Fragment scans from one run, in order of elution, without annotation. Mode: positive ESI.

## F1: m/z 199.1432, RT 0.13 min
98.9721 999
158.0058 382
139.9963 326
157.9690 210
157.0897 116
180.9744 96
181.0171 84
54.9866 77
116.9453 64
157.1264 52
97.9879 49
113.9815 46
138.9612 44

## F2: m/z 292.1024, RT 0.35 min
274.0913 999
256.1644 405
170.0893 358
152.0782 336
257.1359 323
185.9957 320
183.9986 311
174.0184 300
203.0521 276
124.0853 258
169.0825 246
121.0274 240
214.0706 236
257.1729 228
167.0860 226
275.2593 212
167.0339 211
151.0759 209
166.0901 207
160.0324 204
140.0676 202
187.0964 175
233.1722 173
138.0551 167
125.0573 164
221.1505 162
120.0796 161
118.0851 159
256.0858 159
90.0580 157
275.1580 157
274.1724 141
153.0510 141
123.0837 137
197.0488 133
239.1630 132

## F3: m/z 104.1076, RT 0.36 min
104.1045 999
60.0820 770
58.0662 674
59.0734 62

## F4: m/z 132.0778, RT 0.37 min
132.0775 999
90.0563 487
86.0979 485
69.0720 53
87.0565 32
114.0667 23

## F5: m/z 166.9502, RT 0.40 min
121.0800 999
104.0546 236
120.0771 135
78.0394 102
103.0508 85
77.0373 42

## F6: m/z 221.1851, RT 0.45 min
104.1075 999
138.9384 489
221.1863 156
60.0847 52

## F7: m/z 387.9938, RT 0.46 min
208.0123 999
387.9935 609
191.9796 235
290.0155 220
371.3206 126
207.9842 61
289.9622 59
192.0394 55
104.1099 52
289.9894 49
129.0548 49

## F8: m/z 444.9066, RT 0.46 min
346.9277 999
166.9500 846
444.9057 419
136.9389 185
281.0210 136
264.9256 136
234.9176 131
427.2802 106
316.9187 98
248.9517 95
400.9613 79
218.9389 71
362.9066 68
265.0551 68
208.0141 52
257.1675 50
302.9755 50
257.1868 42
138.9770 42

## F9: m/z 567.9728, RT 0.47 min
208.0139 999
567.9783 834
387.9895 650
388.0310 650
507.8996 515
191.9842 417
469.9865 303
136.9369 238
507.9409 229
508.0061 172
485.9351 168
371.9623 147
208.9731 147
195.9806 142
168.9400 132
290.0261 130
226.0228 114
506.0119 114
216.9322 112
469.1615 110
468.9536 110
200.0651 108
104.1101 104
176.8652 101
371.9820 98
160.9028 97
231.9828 77
165.9594 65
469.9185 55
372.0242 49
300.9484 44
290.0160 43

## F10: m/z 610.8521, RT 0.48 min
414.8979 999
610.8602 973
332.8904 770
234.9173 690
512.8912 646
512.8621 572
316.9176 569
136.9423 516
218.9469 462
468.9370 259
166.9478 201
370.8885 192
220.9440 178
416.0169 163
330.8871 145
550.8657 141
551.2368 141
468.9062 130
166.9545 129
160.9010 127
348.9198 112
348.9332 112
330.9552 109
168.9505 104
550.8342 94
194.0048 83
370.8504 77
316.9386 71
286.9133 68
207.0494 57
529.1605 46
512.9362 45

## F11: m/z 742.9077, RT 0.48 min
682.9278 999
546.9851 447
682.7471 374
300.9532 249
316.9145 170
136.9379 168
103.0751 48

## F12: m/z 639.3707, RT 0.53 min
639.3695 999
425.1347 129
630.9279 14
409.1606 13
426.1366 12
622.3182 8
427.1371 7
355.1206 6

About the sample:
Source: Homo sapiens
Clinical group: Sudden Infant Death Syndrome
Method: positive mode
Material: postmortem serum
Study: Metabolomics Workbench ST000673 - GNPS - Lipidomics in (SIDS) Sudden Infant Death Syndrome
Keywords: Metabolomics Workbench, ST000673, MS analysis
